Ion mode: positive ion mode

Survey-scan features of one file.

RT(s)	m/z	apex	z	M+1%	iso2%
134	1040.191	3.9e2	1	43	37
134	1094.110	3.0e2	1	50	53
134	134.043	2.0e2	1	10	-
135	132.039	1.7e3	-	-	-
135	133.051	2.7e2	-	-	-
135	132.327	2.0e2	-	-	-
135	960.236	1.9e2	1	51	39
135	1120.146	1.4e2	1	47	53
136	315.994	1.6e2	-	-	-
137	427.970	1.8e2	1	21	-
137	347.006	2.2e2	-	-	-
137	348.014	1.4e2	-	-	-
139	538.118	1.3e3	1	26	15
142	146.057	1.4e2	-	-	-
145	226.064	7.1e2	-	-	-
145	209.040	2.3e2	-	-	-
145	180.063	1.4e2	-	-	-
146	210.071	3.4e2	-	-	-
152	127.037	1.5e2	-	-	-
153	240.045	4.4e2	1	18	-
154	166.081	5.9e2	-	-	-
154	120.076	4.6e2	1	15	-
159	384.108	3.1e2	-	-	-
161	178.086	2.2e2	-	-	-
161	161.060	1.8e2	-	-	-
162	220.114	1.7e2	-	-	-
165	125.022	1.7e2	-	-	-
169	439.211	2.6e2	1	26	-
170	188.107	2.6e2	-	-	-
170	400.138	2.6e2	1	20	-
170	238.090	2.1e2	-	-	-
174	192.138	2.2e2	-	-	-
176	146.061	1.9e2	-	-	-
180	113.962	1.5e2	-	-	-
185	180.048	2.2e2	1	10	-
185	342.098	2.2e2	-	-	-
185	324.088	1.9e2	-	-	-
185	446.011	1.6e2	-	-	-
185	475.972	1.4e2	-	-	-
186	395.012	1.7e2	-	-	-
192	607.167	5.6e2	1	38	8
194	191.031	1.6e2	-	-	-
194	188.066	3.9e2	1	15	-
194	205.093	1.8e2	-	-	-
198	158.959	1.7e2	1	12	-
200	277.161	1.7e2	-	-	-
200	548.027	2.3e2	-	-	-
201	414.149	2.1e3	1	17	-
201	253.107	3.2e2	-	-	-
201	907.260	3.0e2	1	44	-
201	864.206	2.6e2	-	-	-
201	254.102	2.3e2	-	-	-
201	862.212	8.8e2	-	-	-
201	202.120	5.8e2	1	18	-
201	817.164	3.4e2	1	47	24
201	381.135	2.3e2	1	21	-
201	494.109	2.0e2	-	-	-
201	184.112	1.8e2	-	-	-
202	207.051	1.2e3	-	-	-
202	369.103	9.6e2	1	23	8
202	130.061	4.2e2	1	15	-
202	208.060	2.4e2	-	-	-
202	502.978	2.7e2	1	22	-
202	422.016	2.0e2	1	36	-
205	207.060	3.3e2	1	14	-
210	249.081	2.6e2	-	-	-
217	277.157	9.2e2	-	-	-
218	278.164	2.0e2	-	-	-
224	741.213	1.2e3	1	37	11
224	595.156	3.1e2	1	35	-
224	433.106	2.0e2	1	30	-
225	194.065	1.4e2	-	-	-
225	364.119	1.5e2	-	-	-
226	182.060	2.8e2	-	-	-
228	445.116	2.7e2	1	28	-
230	665.106	2.7e2	-	-	-
230	795.221	1.8e2	-	-	-
230	790.264	1.7e2	-	-	-
230	411.079	1.7e2	-	-	-
230	387.120	1.7e2	-	-	-
230	607.131	1.7e2	-	-	-
230	207.052	1.2e3	-	-	-
230	225.069	1.0e3	-	-	-
230	208.067	3.4e2	-	-	-
230	440.033	3.3e2	-	-	-
230	441.039	2.5e2	1	25	-
230	386.112	2.5e2	-	-	-
230	827.157	1.9e2	-	-	-
230	404.147	1.9e2	-	-	-
230	224.064	1.7e2	-	-	-
230	226.077	1.7e2	-	-	-
232	919.110	1.4e2	1	40	40
233	399.111	1.2e3	1	24	10
233	237.062	9.2e2	1	20	7
233	160.072	5.7e2	1	16	-
233	877.184	2.9e2	1	39	-
233	532.989	2.7e2	-	-	-
233	452.026	1.5e2	-	-	-
233	319.137	1.4e2	-	-	-
234	193.122	2.6e2	-	-	-
238	404.146	4.0e2	1	19	-
238	225.070	3.0e2	-	-	-
239	207.060	5.3e2	1	19	-
239	225.073	2.5e2	1	19	-
239	440.036	1.6e2	-	-	-
240	207.135	2.1e2	-	-	-
245	492.143	1.8e2	1	33	-
247	445.116	1.6e2	1	29	-
250	1343.341	7.2e2	1	68	33
256	595.155	1.8e3	1	30	-
256	433.104	3.0e2	-	-	-
260	236.177	5.5e2	-	-	-
260	235.551	1.8e2	-	-	-
262	575.166	1.7e2	1	32	11
268	237.065	4.3e2	1	17	-
268	399.113	4.1e2	1	21	-
268	799.332	1.4e2	1	46	-
268	160.072	3.7e2	1	15	-
268	130.062	1.4e2	1	10	-
273	207.134	2.2e2	1	20	-
276	579.161	7.4e2	1	32	10
277	433.104	4.3e2	1	26	-
287	441.129	3.7e2	1	25	-
287	457.105	1.7e2	1	19	20
288	436.172	3.9e2	1	23	6
288	472.058	1.8e2	-	-	-
288	450.188	1.5e2	-	-	-
288	155.069	1.5e2	-	-	-
293	527.170	1.8e2	-	-	-
293	698.185	3.5e2	1	43	-
293	1045.191	3.3e2	1	48	19
293	703.137	1.7e2	1	39	-
293	392.035	1.7e2	-	-	-
293	512.199	1.5e2	1	32	-
294	207.048	1.5e3	-	-	-
294	1075.152	7.3e2	1	50	32
294	340.071	6.7e2	-	-	-
294	735.076	5.6e2	1	36	29
294	208.069	4.9e2	-	-	-
294	341.078	3.8e2	1	22	-
294	1415.235	3.3e2	1	63	39
294	175.035	2.9e2	-	-	-
294	1074.148	2.7e2	-	-	-
294	207.412	2.6e2	-	-	-
294	323.070	2.4e2	1	21	-
294	225.073	2.2e2	-	-	-
294	207.476	1.8e2	-	-	-
294	647.114	1.1e3	1	33	12
294	705.116	2.5e2	1	34	-
295	436.023	1.4e2	-	-	-
298	207.054	1.2e3	-	-	-
298	435.018	2.8e2	-	-	-
298	734.068	2.2e2	-	-	-
298	705.112	2.2e2	-	-	-
298	698.182	1.4e2	-	-	-
299	358.106	4.4e2	1	21	-
299	394.999	2.4e2	1	25	-
299	436.022	1.8e2	1	29	-
310	113.962	1.5e2	-	-	-
313	384.143	2.9e2	1	22	-
313	437.054	2.3e2	1	31	-
313	222.093	4.3e2	-	-	-
313	518.019	1.5e2	1	31	50
325	465.086	8.9e2	1	23	9
325	592.169	1.6e2	1	52	-
325	575.165	1.3e3	1	32	9
325	1202.382	1.5e2	1	65	28
341	202.123	2.0e2	1	14	-
341	575.167	1.6e2	-	-	-
344	369.110	2.6e2	1	21	-
353	534.035	1.7e2	1	25	44
354	451.071	5.0e2	1	30	-
354	236.106	1.3e3	-	-	-
354	398.159	9.3e2	1	23	15
354	875.276	3.3e2	1	41	39
354	138.125	3.0e2	1	13	-
354	237.114	2.3e2	-	-	-
354	218.100	1.7e2	-	-	-
354	837.347	1.6e2	-	-	-
355	532.035	3.1e2	1	27	-
355	422.119	1.7e2	-	-	-
355	238.110	1.6e2	-	-	-
356	202.123	1.7e2	-	-	-
357	399.161	1.8e2	-	-	-
375	575.168	1.4e2	1	36	-
379	543.199	2.1e2	1	29	-
443	158.959	2.7e2	1	12	-
535	418.215	2.5e2	-	-	-
535	105.068	1.7e2	1	10	-
535	387.171	1.2e3	1	29	6
535	404.200	2.0e2	1	27	-
737	484.378	1.6e2	1	34	11
899	282.273	4.5e2	-	-	-
909	141.981	1.4e2	-	-	-
909	621.262	3.9e2	1	40	12
912	112.014	5.4e2	-	-	-
912	139.987	3.2e2	-	-	-
914	100.507	2.8e2	-	-	-
915	111.014	9.2e2	-	-	-
915	111.520	1.8e2	-	-	-
915	141.982	1.5e2	-	-	-
920	184.983	2.5e2	-	-	-
920	494.462	1.5e2	-	-	-
922	508.475	1.6e2	-	-	-
922	468.417	1.6e2	-	-	-
923	440.360	1.4e2	-	-	-
924	143.959	1.6e2	-	-	-
925	454.390	1.4e2	-	-	-
927	528.406	1.4e2	-	-	-
927	520.477	1.4e2	-	-	-
929	496.468	1.5e2	-	-	-
931	536.513	1.4e2	-	-	-
931	614.483	1.4e2	-	-	-
934	482.431	1.9e2	-	-	-
934	496.458	1.8e2	-	-	-
934	572.462	1.4e2	-	-	-
935	508.475	1.8e2	-	-	-
935	440.359	1.6e2	-	-	-
937	496.467	1.8e2	-	-	-
939	614.493	1.5e2	-	-	-
939	520.473	1.6e2	-	-	-
940	524.508	1.7e2	-	-	-
941	338.337	1.5e2	-	-	-
941	564.531	1.5e2	-	-	-
944	510.488	1.7e2	-	-	-
944	536.507	2.0e2	1	55	-
944	570.459	1.7e2	-	-	-
945	548.503	1.8e2	-	-	-
946	454.376	1.4e2	-	-	-
947	534.487	1.7e2	-	-	-
949	440.355	1.8e2	-	-	-
949	508.472	1.7e2	-	-	-
950	562.521	1.5e2	-	-	-
950	658.512	1.5e2	-	-	-
950	494.452	1.4e2	-	-	-
950	600.500	1.5e2	-	-	-
951	572.459	2.0e2	-	-	-
952	550.521	2.1e2	-	-	-
952	522.488	1.9e2	-	-	-
952	520.467	1.4e2	-	-	-
953	408.922	1.8e2	-	-	-
953	531.447	1.5e2	-	-	-
953	521.467	1.4e2	-	-	-
953	524.504	1.7e2	-	-	-
953	445.323	1.6e2	-	-	-
954	538.519	1.9e2	-	-	-
954	454.384	1.6e2	-	-	-
954	482.424	1.9e2	-	-	-
954	614.489	1.8e2	1	64	-
955	496.471	1.6e2	-	-	-
955	594.569	1.5e2	-	-	-
955	590.550	1.6e2	-	-	-
956	576.536	1.6e2	-	-	-
957	562.520	1.8e2	-	-	-
958	658.507	1.4e2	-	-	-
958	614.499	1.8e2	-	-	-
959	536.503	1.9e2	-	-	-
959	574.517	1.4e2	-	-	-
959	440.353	1.9e2	-	-	-
959	468.403	1.6e2	-	-	-
959	594.575	1.4e2	-	-	-
960	454.372	1.7e2	-	-	-
960	554.555	1.4e2	-	-	-
960	552.535	1.8e2	-	-	-
962	590.543	1.5e2	-	-	-
962	284.290	2.8e2	1	26	-
962	465.401	1.5e2	-	-	-
963	311.308	2.1e2	-	-	-
963	454.383	1.8e2	-	-	-
963	566.549	1.7e2	-	-	-
963	552.538	1.7e2	-	-	-
963	526.425	1.6e2	-	-	-
964	564.534	1.8e2	-	-	-
964	580.563	1.6e2	1	51	-
964	510.476	1.8e2	-	-	-
965	310.302	7.8e2	-	-	-
965	570.458	2.0e2	-	-	-
965	496.451	1.4e2	-	-	-
966	531.410	3.2e2	-	-	-
966	572.448	1.8e2	-	-	-
966	576.527	1.6e2	-	-	-
967	614.490	1.7e2	-	-	-
967	526.423	1.7e2	-	-	-
967	556.448	1.4e2	-	-	-
969	468.399	1.7e2	-	-	-
969	521.462	1.5e2	-	-	-
969	523.476	1.4e2	-	-	-
969	423.351	1.4e2	-	-	-
969	562.513	1.6e2	-	-	-
969	571.467	1.5e2	-	-	-
970	578.549	1.8e2	-	-	-
970	592.564	1.5e2	-	-	-
971	550.521	1.4e2	-	-	-
972	547.469	1.5e2	-	-	-
972	455.383	1.4e2	-	-	-
973	336.316	2.3e2	-	-	-
973	517.430	1.4e2	-	-	-
974	491.419	1.4e2	-	-	-
976	604.563	1.4e2	-	-	-
976	465.401	1.4e2	-	-	-
977	529.422	1.7e2	-	-	-
977	498.392	1.4e2	-	-	-
977	410.345	1.6e2	-	-	-
977	590.543	1.5e2	-	-	-
978	571.463	1.5e2	-	-	-
978	628.189	1.9e2	-	-	-
978	524.502	1.4e2	-	-	-
980	538.514	1.5e2	-	-	-
980	576.532	1.4e2	-	-	-
980	424.359	1.4e2	-	-	-
980	572.440	1.7e2	-	-	-
981	531.433	1.6e2	-	-	-
981	438.377	1.4e2	-	-	-
981	592.563	1.6e2	-	-	-
982	607.282	2.5e3	1	40	11
982	606.275	8.3e2	-	-	-
982	586.482	1.4e2	-	-	-
984	482.412	2.0e2	-	-	-
984	526.421	1.6e2	-	-	-
984	468.393	1.6e2	-	-	-
984	550.521	1.5e2	-	-	-
984	454.379	1.9e2	-	-	-
984	551.484	1.4e2	-	-	-
986	484.379	2.5e2	-	-	-
986	526.427	1.6e2	-	-	-
986	600.490	1.4e2	-	-	-
987	570.457	1.9e2	-	-	-
987	876.657	1.7e2	1	52	-
987	445.321	1.6e2	-	-	-
987	396.331	1.6e2	-	-	-
987	465.397	1.5e2	-	-	-
987	592.557	1.5e2	-	-	-
987	837.588	1.5e2	-	-	-
987	615.507	1.4e2	-	-	-
988	832.627	2.4e2	1	51	28
988	580.564	1.4e2	-	-	-
988	424.366	1.4e2	-	-	-
988	440.356	2.3e2	-	-	-
988	571.460	1.5e2	-	-	-
989	606.575	1.4e2	-	-	-
989	788.601	3.0e2	1	46	31
989	793.565	1.5e2	1	55	-
990	572.439	1.7e2	-	-	-
990	608.579	1.4e2	-	-	-
991	410.348	1.6e2	-	-	-
991	749.535	1.5e2	1	46	-
991	563.483	1.5e2	-	-	-
992	744.575	3.6e2	1	48	33
992	549.472	1.4e2	-	-	-
992	424.361	1.4e2	-	-	-
992	529.424	1.6e2	-	-	-
993	700.551	4.5e2	1	48	33
993	658.515	1.9e2	-	-	-
993	447.321	3.0e2	-	-	-
993	705.508	1.5e2	-	-	-
993	552.522	1.4e2	-	-	-
994	379.298	1.5e2	-	-	-
995	656.527	4.5e2	1	56	-
995	101.068	4.2e2	-	-	-
996	536.486	1.5e2	-	-	-
996	615.498	1.5e2	-	-	-
997	617.475	1.8e2	-	-	-
997	531.426	1.6e2	-	-	-
997	592.565	1.4e2	-	-	-
997	612.498	4.0e2	1	55	54
997	570.462	2.1e2	-	-	-
997	468.394	1.7e2	-	-	-
997	498.396	1.5e2	-	-	-
998	568.473	3.9e2	1	50	-
998	572.436	1.6e2	-	-	-
998	552.514	1.6e2	-	-	-
999	529.413	2.4e2	-	-	-
999	494.438	1.5e2	-	-	-
999	573.446	2.1e2	-	-	-
999	481.429	1.5e2	-	-	-
999	438.375	1.4e2	-	-	-
1000	524.456	3.2e2	-	-	-
1000	538.485	2.0e2	-	-	-
1000	480.425	1.9e2	-	-	-
1000	580.557	1.5e2	-	-	-
1000	484.381	2.7e2	-	-	-
1000	485.378	2.4e2	1	36	55
1001	607.538	1.5e2	-	-	-
1001	539.473	1.5e2	-	-	-
1002	803.537	3.1e2	1	62	-
1002	279.155	2.4e2	1	20	-
1002	550.511	1.4e2	-	-	-
1002	391.273	1.8e3	-	-	-
1002	413.258	6.4e2	1	28	-
1002	392.282	6.3e2	-	-	-
1002	149.020	4.5e2	1	12	-
1002	521.464	1.5e2	-	-	-
1002	167.032	1.5e2	-	-	-
1002	429.239	1.4e2	-	-	-
1003	413.262	5.2e2	1	34	-
1003	656.541	1.5e2	-	-	-
1003	436.375	1.4e2	-	-	-
1003	441.358	1.7e2	-	-	-
1004	371.306	3.0e2	1	27	-
1004	393.296	2.8e2	-	-	-
